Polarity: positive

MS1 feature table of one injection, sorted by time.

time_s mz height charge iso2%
686 596.319 1.5e1 - -
686 619.263 1.4e1 - -
686 637.205 2.7e1 - -
686 489.260 1.8e1 - -
686 182.967 1.6e1 - -
687 507.279 1.9e1 - -
687 633.208 1.9e1 - -
687 110.021 3.7e1 - -
687 636.214 1.4e1 - -
688 259.210 1.8e1 - -
688 601.271 1.0e1 - -
689 635.212 3.4e1 - -
689 141.004 1.3e1 - -
690 497.310 4.2e1 - -
690 568.235 3.7e1 - -
690 505.254 2.7e1 - -
690 632.207 2.0e1 - -
690 558.189 1.6e1 - -
690 309.220 1.3e1 - -
690 262.233 1.3e1 - -
690 543.280 1.6e1 - -
690 241.893 1.2e1 - -
690 545.792 1.0e1 - -
691 560.388 3.9e1 - -
691 568.244 2.9e1 - -
691 569.248 2.3e1 - -
691 113.018 2.1e1 - -
691 145.945 1.1e1 - -
691 261.226 4.7e1 - -
691 470.237 2.1e1 - -
691 571.245 2.0e1 - -
691 112.519 2.0e1 - -
692 130.972 2.5e1 - -
692 553.294 1.5e1 - -
692 538.307 2.7e1 - -
692 337.275 2.5e1 - -
692 143.966 2.3e1 - -
692 527.236 1.9e1 - -
692 336.268 1.7e1 - -
692 553.281 1.1e1 - -
693 507.287 1.7e1 - -
693 142.992 1.0e1 - -
694 139.993 3.6e1 - -
694 128.953 2.3e1 - -
694 140.997 1.4e1 - -
694 130.015 1.1e1 - -
695 480.299 2.5e1 - -
695 287.633 1.4e1 - -
695 100.014 1.2e1 - -
696 111.984 1.2e1 - -
696 558.165 1.3e1 - -
697 337.278 2.6e1 - -
697 470.249 1.7e1 - -
697 145.958 1.6e1 - -
697 597.304 1.3e1 - -
697 165.990 1.3e1 - -
697 619.255 1.3e1 - -
697 561.193 1.2e1 - -
697 309.205 9.1e0 - -
698 633.207 1.8e1 - -
698 532.350 3.8e1 - -
698 262.231 1.1e1 - -
699 115.968 2.6e1 - -
699 159.974 1.0e1 - -
699 101.074 9.1e0 - -
700 117.963 1.2e1 - -
700 497.314 2.1e1 - -
701 261.223 3.3e1 - -
701 354.284 2.8e1 - -
701 279.238 4.5e1 - -
701 112.521 1.7e1 - -
702 569.254 1.3e1 - -
702 141.963 3.5e1 - -
702 279.241 3.4e1 - -
702 110.522 1.1e1 - -
703 143.966 2.9e1 - -
703 158.010 2.0e1 - -
703 580.297 1.5e1 - -
703 241.890 1.5e1 - -
704 165.995 1.4e1 - -
704 454.302 1.1e1 - -
704 111.523 2.9e1 - -
704 128.954 2.4e1 - -
704 155.000 1.3e1 - -
705 596.324 1.4e1 - -
705 111.986 1.3e1 - -
705 261.227 3.0e1 - -
705 532.358 2.8e1 - -
705 112.518 1.9e1 - -
706 182.977 2.5e1 - -
706 635.213 1.6e1 - -
706 158.006 1.6e1 - -
706 496.346 4.3e1 - -
706 579.286 4.0e1 - -
706 354.285 2.3e1 - -
706 568.229 1.1e1 - -
707 489.268 5.0e1 - -
707 186.964 3.3e1 - -
707 507.284 2.6e1 - -
707 471.257 2.5e1 - -
707 101.072 1.5e1 - -
708 110.020 3.5e1 - -
708 156.992 1.0e1 - -
708 128.956 2.3e1 - -
708 141.003 1.6e1 - -
710 143.964 2.9e1 - -
710 507.267 2.7e1 - -
711 142.997 9.5e0 - -
712 130.968 1.9e1 - -
712 572.455 2.2e1 - -
713 336.272 1.7e1 - -
714 489.264 3.4e1 - -
714 528.415 1.8e1 - -
714 223.990 1.2e1 - -
715 182.979 2.2e1 - -
715 117.963 1.5e1 - -
715 169.985 9.1e0 - -
716 445.321 3.0e1 - -
716 140.959 1.2e1 - -
717 423.344 2.2e1 - -
717 140.997 2.0e1 - -
717 471.250 1.7e1 - -
717 337.302 9.6e0 - -
717 440.366 3.9e1 - -
717 186.966 3.4e1 - -
717 357.267 3.4e1 1 -
717 291.257 2.4e1 - -
718 401.298 3.6e1 - -
718 410.354 2.3e1 - -
718 137.968 9.6e0 - -
718 660.487 9.1e0 - -
719 489.273 3.7e1 - -
719 142.997 1.3e1 - -
719 468.396 1.2e1 - -
719 396.336 2.3e1 - -
719 441.367 1.1e1 - -
720 380.333 3.3e1 - -
720 528.414 2.0e1 - -
720 223.995 1.4e1 - -
720 241.894 1.4e1 - -
721 572.438 1.4e1 - -
721 115.969 2.4e1 - -
721 572.457 1.4e1 - -
722 139.992 4.2e1 - -
722 471.259 1.6e1 - -
722 186.958 2.0e1 - -
723 597.313 2.1e1 - -
724 579.304 4.2e1 1 -
724 484.391 3.1e1 - -
724 125.974 1.0e1 - -
724 396.342 2.3e1 - -
725 143.965 3.6e1 - -
725 485.385 1.0e1 - -
725 507.284 2.1e1 - -
726 440.366 3.4e1 - -
726 379.314 2.5e1 - -
726 159.975 1.4e1 - -
726 117.965 1.1e1 - -
726 322.299 1.2e1 - -
727 184.990 3.5e1 - -
728 380.343 2.6e1 - -
728 415.310 1.5e1 - -
728 156.993 1.0e1 - -
728 579.305 4.1e1 - -
728 455.305 1.8e1 - -
729 241.892 1.8e1 1 -
729 101.075 1.1e1 - -
729 484.398 2.7e1 - -
729 111.983 1.2e1 - -
729 468.382 1.1e1 - -
730 145.959 1.3e1 - -
730 141.965 3.9e1 - -
730 528.426 1.7e1 - -
730 441.362 1.1e1 - -
731 401.292 3.0e1 - -
731 522.361 2.6e1 1 -
731 410.352 1.8e1 - -
731 366.328 1.9e1 - -
731 423.338 1.4e1 - -
732 184.993 3.8e1 - -
732 445.317 2.1e1 - -
732 379.318 1.7e1 - -
732 393.320 9.6e0 - -
732 291.259 1.5e1 - -
733 335.280 4.1e1 - -
733 182.969 3.3e1 - -
733 141.993 1.6e1 - -
733 100.014 9.1e0 - -
733 141.001 2.6e1 - -
734 241.889 1.9e1 - -
734 165.990 1.6e1 - -
734 142.995 1.4e1 - -
734 110.020 3.7e1 - -
734 115.968 2.8e1 - -
734 128.954 2.4e1 - -
734 141.988 1.9e1 - -
735 154.975 1.5e1 - -
735 158.005 1.5e1 - -
735 145.961 1.3e1 - -
735 144.984 1.1e1 - -
